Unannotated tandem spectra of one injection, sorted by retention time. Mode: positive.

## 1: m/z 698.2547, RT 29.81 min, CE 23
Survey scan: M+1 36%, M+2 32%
80.9477 <0.616>
143.0769 <0.604>
165.8860 <0.641>
219.1844 <0.589>
221.0843 <1.000>
305.6903 <0.708>
564.2184 <0.682>
646.0121 <0.607>

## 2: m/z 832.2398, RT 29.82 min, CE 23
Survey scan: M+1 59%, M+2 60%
221.0848 <0.199>
228.9609 <0.407>
228.9760 <0.171>
239.0944 <0.114>
281.0514 <0.167>
299.0621 <0.291>
355.0701 <1.000>
415.0375 <0.179>
429.0877 <0.128>
503.1074 <0.164>

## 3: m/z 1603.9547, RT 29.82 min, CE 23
187.3362 <0.206>
197.9159 <0.229>
228.3166 <0.203>
228.9666 <1.000>
248.2270 <0.209>
420.5728 <0.239>
550.1329 <0.262>
760.7874 <0.245>
866.6406 <0.260>
974.8930 <0.241>

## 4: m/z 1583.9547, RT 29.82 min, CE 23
264.9211 <1.000>
294.4834 <0.903>
307.6463 <0.829>
384.2331 <0.833>
384.8763 <0.867>
1123.4500 <0.991>

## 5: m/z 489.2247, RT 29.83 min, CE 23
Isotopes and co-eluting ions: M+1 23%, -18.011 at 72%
68.9820 <0.052>
70.9428 <0.050>
71.9433 <0.048>
91.0515 <0.042>
92.1292 <0.042>
124.9981 <0.046>
202.0894 <0.114>
437.5233 <0.046>
489.2250 <1.000>

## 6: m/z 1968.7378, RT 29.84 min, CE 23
202.9933 <0.959>
787.9485 <0.901>
1268.3311 <1.000>
1935.6393 <0.955>

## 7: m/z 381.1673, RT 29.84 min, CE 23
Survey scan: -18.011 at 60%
60.0507 <0.056>
88.9781 <0.070>
126.9240 <0.060>
280.3293 <0.048>
381.1670 <1.000>

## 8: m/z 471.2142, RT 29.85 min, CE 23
53.9270 <0.116>
72.8833 <0.098>
211.8574 <0.110>
297.0408 <0.117>
309.9106 <0.119>
419.0025 <0.113>
471.2144 <1.000>

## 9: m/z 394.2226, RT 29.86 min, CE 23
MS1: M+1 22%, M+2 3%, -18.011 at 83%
66.0568 <0.587>
153.8662 <0.482>
202.0893 <1.000>
268.2037 <0.478>

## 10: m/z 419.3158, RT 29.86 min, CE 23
54.9512 <0.443>
57.0018 <0.471>
85.0171 <0.464>
112.9452 <0.490>
202.0660 <1.000>
319.7075 <0.523>
335.8033 <0.510>
349.3656 <0.523>

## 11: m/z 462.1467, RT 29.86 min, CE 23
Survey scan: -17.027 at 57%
106.0202 <1.000>
154.0231 <0.849>
213.1261 <0.754>
263.8973 <0.833>

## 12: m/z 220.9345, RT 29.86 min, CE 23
90.9768 <1.000>
100.0638 <0.198>
116.0586 <0.204>
202.0659 <0.372>
202.0893 <0.423>

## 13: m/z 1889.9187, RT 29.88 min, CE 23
154.0875 <0.867>
165.6513 <0.806>
427.8033 <0.842>
448.7702 <0.864>
590.7968 <1.000>
1368.6060 <0.936>

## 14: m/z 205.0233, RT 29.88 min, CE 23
88.9782 <0.125>
100.0662 <0.089>
120.9424 <0.081>
125.8395 <0.084>
147.8721 <0.082>
152.0557 <0.080>
175.0036 <0.096>
205.0231 <1.000>

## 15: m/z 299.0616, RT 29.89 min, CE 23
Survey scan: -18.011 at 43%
89.9587 <0.512>
91.8869 <0.523>
161.8208 <0.579>
162.9141 <0.764>
202.0895 <1.000>
225.1280 <0.923>
228.9701 <0.639>

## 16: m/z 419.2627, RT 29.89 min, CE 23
112.9754 <0.831>
149.0963 <0.803>
158.1397 <0.738>
228.9705 <1.000>
301.7368 <0.772>
335.1412 <0.756>

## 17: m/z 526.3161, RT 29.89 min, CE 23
66.9891 <0.604>
202.0895 <1.000>
215.1857 <0.524>
237.2415 <0.506>
334.3072 <0.539>
343.6844 <0.575>
523.1772 <0.611>

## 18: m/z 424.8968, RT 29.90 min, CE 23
65.8974 <0.538>
104.8696 <0.643>
116.8568 <0.582>
143.1406 <0.608>
202.0894 <1.000>
211.1081 <0.574>
231.8545 <0.638>
289.1228 <0.675>
363.2604 <0.696>
410.5042 <0.723>

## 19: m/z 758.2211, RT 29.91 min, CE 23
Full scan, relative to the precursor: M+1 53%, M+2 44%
221.0848 <0.191>
239.0957 <0.174>
281.0510 <0.298>
299.0615 <1.000>
341.0181 <0.135>
355.0704 <0.454>
359.0283 <0.357>
415.0364 <0.441>
429.0887 <0.723>
503.1085 <0.551>

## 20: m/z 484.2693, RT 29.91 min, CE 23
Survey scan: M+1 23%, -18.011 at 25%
74.9993 <0.296>
149.0200 <0.340>
202.0894 <0.562>
228.9639 <0.459>
259.2657 <0.303>
303.7725 <0.297>
321.8456 <0.287>
430.8745 <0.299>
466.5457 <0.276>
484.2756 <1.000>

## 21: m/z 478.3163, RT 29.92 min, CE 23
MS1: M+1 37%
202.0659 <1.000>
252.7902 <0.509>
266.7360 <0.501>
291.9893 <0.544>
398.2560 <0.495>

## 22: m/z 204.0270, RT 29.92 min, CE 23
47.9962 <0.102>
61.0718 <0.112>
63.0624 <0.109>
70.9839 <0.104>
172.8674 <0.120>
174.0487 <0.113>
204.0271 <1.000>

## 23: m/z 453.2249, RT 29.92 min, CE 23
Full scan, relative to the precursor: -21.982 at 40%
157.0284 <0.185>
176.1460 <0.185>
202.0779 <1.000>
203.0822 <0.220>
257.8823 <0.179>
367.4535 <0.193>
453.2254 <0.847>

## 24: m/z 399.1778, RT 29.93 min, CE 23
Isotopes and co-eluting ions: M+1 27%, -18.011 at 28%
50.9137 <0.018>
63.0825 <0.021>
152.1304 <0.017>
196.7679 <0.018>
202.0778 <0.113>
228.9684 <0.020>
291.0325 <0.020>
328.9350 <0.022>
399.1778 <1.000>

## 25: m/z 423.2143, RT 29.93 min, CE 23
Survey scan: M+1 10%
86.8968 <0.049>
97.9864 <0.053>
202.0779 <0.318>
228.9640 <0.066>
236.9830 <0.054>
359.0840 <0.050>
395.9612 <0.079>
423.2141 <1.000>

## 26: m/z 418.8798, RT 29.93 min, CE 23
93.0707 <0.131>
107.1478 <0.158>
170.8528 <0.149>
202.0776 <1.000>
293.8872 <0.141>
318.3576 <0.139>
331.3010 <0.170>
360.3857 <0.158>

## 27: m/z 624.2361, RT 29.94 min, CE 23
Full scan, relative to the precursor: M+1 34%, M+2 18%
112.0079 <0.162>
129.8503 <0.148>
174.1597 <0.184>
202.0778 <1.000>
259.7815 <0.177>
324.7213 <0.160>
349.6932 <0.161>
352.1151 <0.171>
488.1232 <0.185>
616.8994 <0.170>

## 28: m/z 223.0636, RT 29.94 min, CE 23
87.0961 <0.228>
93.8586 <0.192>
113.0398 <0.176>
202.0774 <1.000>
210.1227 <0.189>
223.0641 <0.860>

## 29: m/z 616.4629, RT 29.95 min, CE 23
199.1843 <0.194>
202.0784 <1.000>
221.1713 <0.179>
228.9665 <0.202>
286.9529 <0.177>
345.8345 <0.185>
577.4918 <0.172>

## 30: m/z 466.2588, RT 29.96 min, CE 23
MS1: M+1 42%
111.1409 <0.193>
128.1377 <0.182>
156.8458 <0.172>
202.0781 <1.000>
228.9639 <0.178>
231.7668 <0.174>
233.8604 <0.195>
273.2413 <0.176>
415.8578 <0.167>

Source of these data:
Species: Homo sapiens
Acquired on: Thermo Orbitrap Exploris 240
Treatment: HCMV infection (TB40/E-GFP)
Time: 24 hours post infection
Material: cultured fibroblast cells
Strain: HFF-hTERT fibroblasts
This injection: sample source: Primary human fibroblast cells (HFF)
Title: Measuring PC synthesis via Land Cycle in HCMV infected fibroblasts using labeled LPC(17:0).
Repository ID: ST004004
